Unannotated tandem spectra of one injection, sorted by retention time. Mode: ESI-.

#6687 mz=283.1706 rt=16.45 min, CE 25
mz & intensity \\
163.1110 & 34 \\
197.9022 & 11 \\
283.1675 & 100 \\

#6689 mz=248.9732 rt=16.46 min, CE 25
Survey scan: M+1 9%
mz & intensity \\
112.9844 & 2 \\
248.9731 & 100 \\

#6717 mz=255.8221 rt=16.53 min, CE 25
mz & intensity \\
119.9451 & 7 \\
219.8452 & 100 \\
226.9546 & 5 \\
255.8217 & 7 \\

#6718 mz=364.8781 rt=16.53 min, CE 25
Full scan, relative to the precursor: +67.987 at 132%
mz & intensity \\
92.9267 & 100 \\
102.9550 & 63 \\
228.9034 & 32 \\
269.0499 & 15 \\

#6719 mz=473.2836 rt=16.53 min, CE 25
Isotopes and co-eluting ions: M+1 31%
mz & intensity \\
123.0313 & 5 \\
135.0046 & 6 \\
450.8170 & 8 \\
473.2827 & 100 \\

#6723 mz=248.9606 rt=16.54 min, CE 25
mz & intensity \\
112.9844 & 100 \\

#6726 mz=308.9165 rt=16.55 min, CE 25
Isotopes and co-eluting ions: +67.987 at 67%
mz & intensity \\
104.9526 & 100 \\
112.9842 & 13 \\
151.1408 & 8 \\
220.8525 & 10 \\
260.2803 & 7 \\

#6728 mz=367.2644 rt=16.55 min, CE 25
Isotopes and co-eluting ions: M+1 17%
mz & intensity \\
94.9231 & 30 \\
230.7379 & 11 \\
231.9318 & 13 \\
262.1821 & 9 \\
367.2643 & 100 \\

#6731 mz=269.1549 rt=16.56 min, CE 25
mz & intensity \\
107.0484 & 24 \\
269.1547 & 100 \\

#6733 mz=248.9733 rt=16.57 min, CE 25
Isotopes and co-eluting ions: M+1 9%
mz & intensity \\
112.9844 & 3 \\
248.9731 & 100 \\

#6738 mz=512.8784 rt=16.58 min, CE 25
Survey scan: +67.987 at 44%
mz & intensity \\
104.9522 & 100 \\
113.9934 & 46 \\
117.8602 & 42 \\
227.0102 & 46 \\
240.9280 & 69 \\
257.3076 & 54 \\
260.3154 & 53 \\
397.3143 & 56 \\

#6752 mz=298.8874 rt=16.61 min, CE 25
mz & intensity \\
94.9238 & 100 \\
102.9551 & 38 \\
104.9526 & 21 \\
162.9108 & 10 \\
213.0202 & 10 \\
230.2261 & 9 \\
230.2472 & 12 \\

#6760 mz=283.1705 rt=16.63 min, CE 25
mz & intensity \\
107.0490 & 20 \\
121.1316 & 13 \\
163.1117 & 24 \\
283.1675 & 100 \\

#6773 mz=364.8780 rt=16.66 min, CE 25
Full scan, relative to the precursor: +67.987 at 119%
mz & intensity \\
92.1183 & 13 \\
92.9266 & 100 \\
102.9553 & 62 \\
146.0172 & 14 \\
220.9217 & 17 \\
228.9026 & 20 \\

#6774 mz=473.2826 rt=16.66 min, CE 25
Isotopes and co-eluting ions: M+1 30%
mz & intensity \\
97.4773 & 10 \\
135.7153 & 5 \\
139.3465 & 5 \\
167.9197 & 6 \\
171.3114 & 7 \\
278.4087 & 6 \\
473.2827 & 100 \\

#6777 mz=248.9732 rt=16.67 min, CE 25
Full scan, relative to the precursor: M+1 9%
mz & intensity \\
112.9844 & 3 \\
248.9731 & 100 \\

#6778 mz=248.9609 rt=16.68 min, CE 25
mz & intensity \\
112.9844 & 100 \\

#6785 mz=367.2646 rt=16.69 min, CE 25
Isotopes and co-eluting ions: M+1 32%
mz & intensity \\
94.9231 & 20 \\
104.9523 & 13 \\
144.8786 & 8 \\
187.9415 & 8 \\
192.8526 & 9 \\
230.8990 & 10 \\
231.9316 & 8 \\
293.9911 & 8 \\
367.2641 & 100 \\

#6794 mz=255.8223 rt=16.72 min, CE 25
mz & intensity \\
86.9284 & 5 \\
97.4794 & 9 \\
119.9455 & 12 \\
143.4769 & 5 \\
219.8450 & 100 \\

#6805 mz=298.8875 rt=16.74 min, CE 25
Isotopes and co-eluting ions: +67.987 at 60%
mz & intensity \\
94.9236 & 100 \\
102.9551 & 25 \\
104.9520 & 25 \\
139.8252 & 7 \\
193.1779 & 8 \\
225.1150 & 7 \\
246.0823 & 7 \\
271.0078 & 10 \\

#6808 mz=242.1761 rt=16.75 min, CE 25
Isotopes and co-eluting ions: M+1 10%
mz & intensity \\
125.8986 & 12 \\
143.9087 & 10 \\
174.9552 & 41 \\
196.9497 & 9 \\
225.1480 & 13 \\
242.1757 & 100 \\

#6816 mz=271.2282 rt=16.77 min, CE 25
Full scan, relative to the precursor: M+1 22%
mz & intensity \\
225.0008 & 12 \\
271.2275 & 100 \\

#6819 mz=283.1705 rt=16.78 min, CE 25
mz & intensity \\
107.0489 & 20 \\
128.0271 & 13 \\
163.1120 & 25 \\
183.9683 & 13 \\
280.8612 & 10 \\
283.1678 & 100 \\

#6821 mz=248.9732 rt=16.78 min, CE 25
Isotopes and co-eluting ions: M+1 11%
mz & intensity \\
112.9843 & 5 \\
248.9731 & 100 \\

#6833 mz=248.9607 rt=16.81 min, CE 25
mz & intensity \\
112.9844 & 100 \\

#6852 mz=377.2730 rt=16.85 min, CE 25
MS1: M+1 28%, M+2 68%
mz & intensity \\
104.9520 & 100 \\
108.4092 & 21 \\
126.6683 & 23 \\
206.5454 & 24 \\
321.8536 & 23 \\

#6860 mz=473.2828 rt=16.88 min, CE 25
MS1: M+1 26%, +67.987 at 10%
mz & intensity \\
175.1872 & 5 \\
276.0837 & 5 \\
356.8661 & 6 \\
431.4509 & 5 \\
455.8017 & 5 \\
473.2812 & 100 \\

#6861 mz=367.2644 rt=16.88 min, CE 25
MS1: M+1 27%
mz & intensity \\
94.9232 & 19 \\
114.9819 & 9 \\
137.0000 & 7 \\
187.9404 & 8 \\
230.8965 & 7 \\
231.9304 & 10 \\
367.2642 & 100 \\

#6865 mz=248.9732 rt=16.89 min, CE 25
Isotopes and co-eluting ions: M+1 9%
mz & intensity \\
112.9844 & 4 \\
248.9731 & 100 \\

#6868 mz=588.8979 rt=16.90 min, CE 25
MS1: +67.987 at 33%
mz & intensity \\
106.1178 & 25 \\
112.9841 & 100 \\
214.2708 & 30 \\
248.9607 & 70 \\
330.2738 & 25 \\
459.2076 & 28 \\

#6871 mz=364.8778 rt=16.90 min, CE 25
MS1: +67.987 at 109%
mz & intensity \\
92.9266 & 100 \\
97.0772 & 12 \\
102.9556 & 54 \\
223.1887 & 11 \\
228.9017 & 15 \\
268.2159 & 11 \\

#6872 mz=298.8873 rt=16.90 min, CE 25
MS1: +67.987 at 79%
mz & intensity \\
94.9236 & 100 \\
102.9552 & 17 \\
104.9522 & 20 \\
151.1801 & 6 \\
266.9163 & 8 \\
281.0406 & 8 \\

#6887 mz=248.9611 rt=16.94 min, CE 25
mz & intensity \\
112.9843 & 100 \\

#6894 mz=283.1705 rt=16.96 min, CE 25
mz & intensity \\
107.0486 & 26 \\
163.1122 & 26 \\
251.2992 & 10 \\
283.1680 & 100 \\

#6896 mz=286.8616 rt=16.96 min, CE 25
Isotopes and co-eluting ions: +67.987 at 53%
mz & intensity \\
92.9266 & 100 \\
97.4773 & 11 \\
102.9552 & 10 \\
164.5614 & 6 \\
264.3302 & 6 \\
271.5042 & 6 \\

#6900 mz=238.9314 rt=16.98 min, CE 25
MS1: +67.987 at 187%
mz & intensity \\
75.0799 & 3 \\
85.0691 & 3 \\
92.1293 & 3 \\
102.9555 & 100 \\
112.9838 & 8 \\
195.1387 & 9 \\

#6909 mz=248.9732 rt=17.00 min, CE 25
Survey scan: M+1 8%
mz & intensity \\
112.9844 & 3 \\
248.9731 & 100 \\

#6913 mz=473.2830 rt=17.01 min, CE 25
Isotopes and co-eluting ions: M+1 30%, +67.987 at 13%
mz & intensity \\
252.8080 & 7 \\
346.3127 & 6 \\
417.3515 & 7 \\
473.2815 & 100 \\

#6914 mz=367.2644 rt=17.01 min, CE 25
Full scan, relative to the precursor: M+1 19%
mz & intensity \\
94.9230 & 26 \\
98.8639 & 6 \\
102.9551 & 8 \\
104.9520 & 15 \\
187.9411 & 11 \\
230.9006 & 7 \\
231.9326 & 9 \\
367.2642 & 100 \\

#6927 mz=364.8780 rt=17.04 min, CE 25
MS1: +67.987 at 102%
mz & intensity \\
92.9267 & 100 \\
102.9551 & 58 \\
105.9023 & 12 \\
171.1113 & 14 \\
228.9029 & 26 \\

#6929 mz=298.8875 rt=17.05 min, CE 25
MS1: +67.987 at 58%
mz & intensity \\
94.9236 & 100 \\
102.9550 & 25 \\
104.9518 & 29 \\
146.1746 & 9 \\
252.9956 & 11 \\

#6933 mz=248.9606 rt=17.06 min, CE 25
mz & intensity \\
112.9844 & 100 \\

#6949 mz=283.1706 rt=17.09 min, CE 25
mz & intensity \\
107.0485 & 20 \\
131.9352 & 10 \\
139.9899 & 10 \\
163.1121 & 24 \\
283.1677 & 100 \\

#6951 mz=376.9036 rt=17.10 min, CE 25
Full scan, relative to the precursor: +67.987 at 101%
mz & intensity \\
75.7952 & 20 \\
104.9526 & 100 \\
118.1971 & 17 \\
123.4152 & 17 \\
129.8008 & 18 \\
171.8542 & 17 \\
176.4460 & 20 \\
196.6089 & 17 \\
367.3712 & 18 \\
367.5844 & 17 \\

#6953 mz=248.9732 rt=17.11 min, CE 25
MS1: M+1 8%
mz & intensity \\
112.9844 & 4 \\
248.9731 & 100 \\

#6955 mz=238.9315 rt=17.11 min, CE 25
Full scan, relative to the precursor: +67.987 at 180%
mz & intensity \\
102.9555 & 100 \\
112.1132 & 3 \\
112.9841 & 12 \\
195.1383 & 10 \\

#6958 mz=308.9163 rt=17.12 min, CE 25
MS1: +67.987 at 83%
mz & intensity \\
104.9526 & 100 \\
112.9840 & 13 \\
220.8530 & 15 \\

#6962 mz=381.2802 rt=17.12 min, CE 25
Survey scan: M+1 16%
mz & intensity \\
119.9451 & 18 \\
139.9013 & 13 \\
163.1130 & 14 \\
168.1076 & 11 \\
197.7658 & 11 \\
205.1611 & 11 \\
381.2794 & 100 \\

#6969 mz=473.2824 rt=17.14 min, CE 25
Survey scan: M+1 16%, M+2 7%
mz & intensity \\
182.1412 & 7 \\
182.8490 & 7 \\
241.1984 & 7 \\
349.1184 & 7 \\
473.2832 & 100 \\

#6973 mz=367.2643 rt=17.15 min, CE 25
mz & intensity \\
94.9236 & 39 \\
102.9551 & 10 \\
104.9519 & 16 \\
148.9119 & 8 \\
187.9403 & 9 \\
367.2641 & 100 \\

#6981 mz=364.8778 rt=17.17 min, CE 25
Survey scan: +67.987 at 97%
mz & intensity \\
75.7963 & 9 \\
92.9266 & 100 \\
97.4767 & 29 \\
97.5689 & 11 \\
102.9553 & 52 \\
228.9026 & 20 \\
252.3889 & 10 \\
353.5274 & 10 \\

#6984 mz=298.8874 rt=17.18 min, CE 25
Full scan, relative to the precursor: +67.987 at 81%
mz & intensity \\
94.9237 & 100 \\
102.9548 & 21 \\
104.9518 & 20 \\
121.8796 & 8 \\

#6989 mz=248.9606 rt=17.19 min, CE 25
mz & intensity \\
112.9843 & 100 \\

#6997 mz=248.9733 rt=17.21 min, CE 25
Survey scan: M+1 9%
mz & intensity \\
112.9843 & 3 \\
248.9731 & 100 \\

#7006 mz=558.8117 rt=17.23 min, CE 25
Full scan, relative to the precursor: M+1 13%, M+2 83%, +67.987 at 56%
mz & intensity \\
91.1068 & 46 \\
92.9261 & 100 \\
110.8611 & 46 \\
115.0892 & 49 \\
206.1103 & 45 \\
218.8731 & 55 \\
272.2047 & 45 \\
378.4155 & 44 \\

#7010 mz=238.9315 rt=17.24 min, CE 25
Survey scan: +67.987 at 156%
mz & intensity \\
102.9555 & 100 \\
103.9034 & 3 \\
112.9842 & 10 \\
195.1385 & 8 \\

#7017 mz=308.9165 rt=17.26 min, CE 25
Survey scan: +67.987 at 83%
mz & intensity \\
104.9526 & 100 \\
112.9840 & 17 \\
220.8522 & 24 \\

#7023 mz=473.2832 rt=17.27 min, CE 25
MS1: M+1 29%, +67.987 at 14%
mz & intensity \\
75.9988 & 6 \\
188.1160 & 7 \\
365.9034 & 6 \\
473.2841 & 100 \\

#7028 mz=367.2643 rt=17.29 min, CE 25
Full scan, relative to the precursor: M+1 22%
mz & intensity \\
94.9232 & 26 \\
102.9550 & 20 \\
104.9526 & 12 \\
161.9732 & 10 \\
162.8676 & 9 \\
225.8924 & 9 \\
230.8999 & 12 \\
231.9321 & 10 \\
367.2646 & 100 \\

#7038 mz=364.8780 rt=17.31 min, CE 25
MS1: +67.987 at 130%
mz & intensity \\
92.9266 & 100 \\
102.9555 & 88 \\
112.9844 & 14 \\
125.0370 & 13 \\
221.7694 & 13 \\
228.9023 & 34 \\
234.9365 & 14 \\

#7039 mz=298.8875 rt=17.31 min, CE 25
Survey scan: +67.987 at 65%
mz & intensity \\
94.9237 & 100 \\
101.1083 & 7 \\
102.9551 & 25 \\
104.9520 & 21 \\
252.9944 & 9 \\

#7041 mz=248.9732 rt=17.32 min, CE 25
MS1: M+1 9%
mz & intensity \\
112.9843 & 3 \\
248.9731 & 100 \\

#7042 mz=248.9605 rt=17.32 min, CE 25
mz & intensity \\
112.9843 & 100 \\

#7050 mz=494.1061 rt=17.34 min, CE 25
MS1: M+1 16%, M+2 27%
mz & intensity \\
222.8492 & 24 \\
456.1324 & 32 \\
458.1305 & 100 \\
494.1028 & 32 \\

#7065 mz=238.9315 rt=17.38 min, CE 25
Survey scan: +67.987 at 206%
mz & intensity \\
102.9555 & 100 \\
112.9840 & 9 \\
154.0632 & 4 \\
195.1387 & 8 \\
202.9732 & 4 \\

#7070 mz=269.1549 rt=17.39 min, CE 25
mz & intensity \\
92.9258 & 27 \\
94.9232 & 16 \\
110.0799 & 8 \\
149.0965 & 14 \\
225.2225 & 13 \\
269.1543 & 100 \\

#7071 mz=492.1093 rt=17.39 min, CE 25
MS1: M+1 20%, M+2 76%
mz & intensity \\
75.0018 & 13 \\
220.8535 & 17 \\
456.1335 & 100 \\
460.6962 & 16 \\
492.1125 & 34 \\

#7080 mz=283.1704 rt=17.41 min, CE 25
mz & intensity \\
107.0486 & 23 \\
124.1409 & 13 \\
163.1118 & 24 \\
265.1802 & 11 \\
283.1682 & 100 \\

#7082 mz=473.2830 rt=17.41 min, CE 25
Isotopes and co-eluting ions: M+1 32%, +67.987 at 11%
mz & intensity \\
86.4361 & 5 \\
97.4770 & 6 \\
104.0026 & 5 \\
114.2172 & 7 \\
129.2443 & 5 \\
207.4140 & 5 \\
311.5308 & 5 \\
473.2828 & 100 \\

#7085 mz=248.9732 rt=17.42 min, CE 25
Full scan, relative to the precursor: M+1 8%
mz & intensity \\
112.9843 & 3 \\
248.9731 & 100 \\

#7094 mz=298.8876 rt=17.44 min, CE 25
mz & intensity \\
94.9236 & 100 \\
102.9552 & 16 \\
104.9518 & 33 \\
136.1159 & 7 \\
252.9953 & 8 \\
265.9001 & 9 \\

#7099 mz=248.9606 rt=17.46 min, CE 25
mz & intensity \\
112.9844 & 100 \\

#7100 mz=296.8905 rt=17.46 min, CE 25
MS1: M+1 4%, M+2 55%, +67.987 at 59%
mz & intensity \\
92.9266 & 100 \\
98.8775 & 6 \\
102.9555 & 41 \\

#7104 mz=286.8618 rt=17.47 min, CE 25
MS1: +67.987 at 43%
mz & intensity \\
92.9266 & 100 \\
102.9556 & 10 \\
269.1355 & 7 \\

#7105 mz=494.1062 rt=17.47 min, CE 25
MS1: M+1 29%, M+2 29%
mz & intensity \\
222.8490 & 25 \\
317.8979 & 17 \\
456.1324 & 48 \\
458.1291 & 100 \\
494.1064 & 58 \\

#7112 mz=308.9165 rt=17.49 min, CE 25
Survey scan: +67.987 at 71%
mz & intensity \\
104.9527 & 100 \\
104.9594 & 14 \\
112.9839 & 10 \\
157.8303 & 8 \\
220.8526 & 21 \\

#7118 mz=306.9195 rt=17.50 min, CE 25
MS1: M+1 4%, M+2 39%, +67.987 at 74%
mz & intensity \\
102.9555 & 100 \\
112.9846 & 13 \\
170.9437 & 7 \\
184.9124 & 3 \\
219.2511 & 2 \\
238.9279 & 2 \\

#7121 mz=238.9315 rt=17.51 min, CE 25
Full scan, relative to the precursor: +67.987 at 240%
mz & intensity \\
83.0592 & 4 \\
102.9555 & 100 \\
112.9841 & 9 \\
195.1382 & 16 \\
202.9956 & 4 \\

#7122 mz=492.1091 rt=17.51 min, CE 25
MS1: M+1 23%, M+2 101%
mz & intensity \\
90.0470 & 14 \\
121.1546 & 13 \\
137.9688 & 14 \\
220.8534 & 34 \\
456.1339 & 100 \\
492.1115 & 40 \\

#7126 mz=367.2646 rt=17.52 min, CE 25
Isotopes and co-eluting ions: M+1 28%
mz & intensity \\
94.9232 & 24 \\
102.9554 & 11 \\
187.9408 & 10 \\
231.9324 & 10 \\
367.2640 & 100 \\

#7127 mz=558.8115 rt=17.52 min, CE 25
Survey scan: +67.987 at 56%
mz & intensity \\
92.9260 & 72 \\
136.8405 & 48 \\
157.0115 & 40 \\
218.8723 & 66 \\
286.8616 & 100 \\
302.1947 & 40 \\
315.8381 & 45 \\

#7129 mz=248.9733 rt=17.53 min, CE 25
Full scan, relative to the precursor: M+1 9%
mz & intensity \\
112.9843 & 3 \\
248.9731 & 100 \\

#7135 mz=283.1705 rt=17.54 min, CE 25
mz & intensity \\
107.0488 & 25 \\
126.9514 & 9 \\
127.9525 & 8 \\
163.1123 & 20 \\
214.7759 & 8 \\
239.2028 & 10 \\
265.1836 & 8 \\
274.7761 & 10 \\
283.1672 & 100 \\

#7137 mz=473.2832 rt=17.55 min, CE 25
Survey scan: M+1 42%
mz & intensity \\
84.5454 & 7 \\
97.4748 & 6 \\
97.4800 & 14 \\
113.5261 & 5 \\
126.8567 & 5 \\
205.5441 & 6 \\
473.2849 & 100 \\

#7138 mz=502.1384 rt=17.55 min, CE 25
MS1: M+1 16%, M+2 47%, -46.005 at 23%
mz & intensity \\
97.4787 & 27 \\
101.6767 & 17 \\
139.2628 & 15 \\
182.5800 & 15 \\
220.8533 & 30 \\
456.1337 & 100 \\

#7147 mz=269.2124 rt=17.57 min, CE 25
mz & intensity \\
89.0947 & 6 \\
92.9260 & 17 \\
94.9232 & 8 \\
107.0483 & 13 \\
149.0964 & 12 \\
198.0926 & 6 \\
269.2120 & 100 \\

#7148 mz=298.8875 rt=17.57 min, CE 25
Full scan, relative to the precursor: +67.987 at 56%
mz & intensity \\
94.9237 & 100 \\
102.9552 & 28 \\
104.9525 & 38 \\
155.0315 & 7 \\
163.8413 & 7 \\
235.8512 & 8 \\
252.9972 & 11 \\
256.1094 & 8 \\

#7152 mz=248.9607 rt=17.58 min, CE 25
mz & intensity \\
112.9843 & 100 \\

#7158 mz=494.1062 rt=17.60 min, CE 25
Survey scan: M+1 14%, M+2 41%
mz & intensity \\
116.9903 & 16 \\
222.8501 & 37 \\
270.8559 & 14 \\
336.8031 & 15 \\
456.1321 & 45 \\
458.1288 & 100 \\
494.1062 & 80 \\

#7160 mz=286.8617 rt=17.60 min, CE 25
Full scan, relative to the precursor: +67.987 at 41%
mz & intensity \\
87.1202 & 7 \\
92.9265 & 100 \\
102.9551 & 11 \\
150.8860 & 9 \\
202.1490 & 5 \\
239.0773 & 5 \\
248.9087 & 6 \\
255.7382 & 5 \\

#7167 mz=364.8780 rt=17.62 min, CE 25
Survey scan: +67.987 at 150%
mz & intensity \\
92.9265 & 100 \\
102.9554 & 71 \\
166.9148 & 12 \\
183.1189 & 14 \\
228.9026 & 17 \\
363.3590 & 12 \\

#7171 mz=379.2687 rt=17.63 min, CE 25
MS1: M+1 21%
mz & intensity \\
81.1792 & 16 \\
146.9602 & 20 \\
156.6868 & 18 \\
174.0399 & 16 \\
174.9553 & 100 \\
204.4854 & 15 \\
248.4096 & 16 \\

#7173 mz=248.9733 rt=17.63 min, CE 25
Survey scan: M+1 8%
mz & intensity \\
112.9844 & 3 \\
248.9731 & 100 \\

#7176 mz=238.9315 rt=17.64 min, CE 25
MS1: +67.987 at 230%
mz & intensity \\
102.9555 & 100 \\
112.9844 & 5 \\
195.1383 & 10 \\

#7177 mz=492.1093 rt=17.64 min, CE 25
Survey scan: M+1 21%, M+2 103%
mz & intensity \\
139.8309 & 10 \\
220.8526 & 31 \\
229.7921 & 10 \\
298.8956 & 9 \\
325.2224 & 10 \\
383.0994 & 22 \\
456.1322 & 100 \\
492.1095 & 48 \\

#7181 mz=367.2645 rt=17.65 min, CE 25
mz & intensity \\
94.9238 & 34 \\
102.9554 & 11 \\
104.9524 & 7 \\
230.9011 & 9 \\
231.9306 & 11 \\
313.8924 & 7 \\
367.2643 & 100 \\

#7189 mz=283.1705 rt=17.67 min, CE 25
mz & intensity \\
81.0087 & 8 \\
96.9203 & 8 \\
107.0491 & 11 \\
157.1292 & 7 \\
163.1123 & 22 \\
270.1944 & 8 \\
283.1682 & 100 \\

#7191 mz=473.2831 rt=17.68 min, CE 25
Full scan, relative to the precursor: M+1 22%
mz & intensity \\
268.8017 & 7 \\
425.4652 & 6 \\
429.8175 & 6 \\
473.2812 & 100 \\

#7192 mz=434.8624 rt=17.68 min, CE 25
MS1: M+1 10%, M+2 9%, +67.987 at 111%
mz & intensity \\
78.9349 & 29 \\
93.9282 & 22 \\
94.9232 & 100 \\
102.9554 & 36 \\
123.8331 & 26 \\
230.8996 & 49 \\
412.2136 & 27 \\

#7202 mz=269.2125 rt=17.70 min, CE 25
mz & intensity \\
92.9259 & 23 \\
94.9230 & 18 \\
107.0486 & 16 \\
149.0962 & 11 \\
269.2121 & 100 \\

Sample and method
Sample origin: Homo sapiens
MS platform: Thermo Q Exactive Orbitrap
Preparation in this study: Cell pellets extracted with methanol-chloroform, organic phase dried and reconstituted in 50% isopropanol/acetonitrile; reversed-phase C18 UPLC (CSH), Q Exactive Orbitrap, DDA, positive and negative modes.
Strain: RCC4
Method: negative ion mode
Genotype: STBD1 knockdown (shSTBD1)
Material: renal cancer cells
Extract: methanol-chloroform lipid extraction
Medium: DMEM with 10% fetal bovine serum
Data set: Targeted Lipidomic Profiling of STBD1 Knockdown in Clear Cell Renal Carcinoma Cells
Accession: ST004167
